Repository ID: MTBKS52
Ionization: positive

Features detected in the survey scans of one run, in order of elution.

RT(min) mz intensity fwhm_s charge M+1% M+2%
14.37 449.242 9.2e0 4 - - -
14.37 156.987 8.7e0 6 - - -
14.37 522.469 7.1e0 4 - - -
14.38 178.987 9.1e0 3 - - -
14.38 186.981 3.8e1 3 - - -
14.38 290.611 1.8e1 5 - - -
14.39 101.070 2.1e1 5 - - -
14.39 578.195 1.3e1 5 - - -
14.39 538.520 1.2e1 6 - - -
14.39 632.599 1.0e1 4 - - -
14.40 613.205 8.1e0 3 - - -
14.40 516.449 6.1e0 4 - - -
14.41 540.189 2.4e1 6 - - -
14.41 466.416 1.8e1 8 - - -
14.41 270.593 1.7e1 5 - - -
14.42 537.183 1.9e1 3 - - -
14.43 113.964 1.6e1 11 - - -
14.43 620.627 8.1e0 6 - - -
14.43 484.267 8.1e0 3 - - -
14.43 439.377 7.0e0 4 - - -
14.44 141.985 3.9e1 3 - - -
14.44 286.907 1.3e1 8 - - -
14.44 578.563 1.1e1 5 - - -
14.44 594.598 1.1e1 4 - - -
14.44 450.412 1.1e1 3 - - -
14.45 145.955 2.9e1 15 - - -
14.45 114.014 1.2e1 5 - - -
14.45 646.626 1.0e1 5 - - -
14.45 537.535 6.1e0 4 - - -
14.46 284.911 3.3e1 6 - - -
14.46 443.329 1.5e1 5 - - -
14.47 270.099 5.2e1 4 - - -
14.47 592.586 1.4e1 5 - - -
14.47 478.439 1.2e1 7 - - -
14.47 272.103 1.2e1 3 - - -
14.47 540.434 1.0e1 6 - - -
14.47 511.213 7.5e0 5 - - -
14.47 584.489 7.1e0 7 - - -
14.47 507.464 6.1e0 4 - - -
14.48 144.983 1.6e1 3 - - -
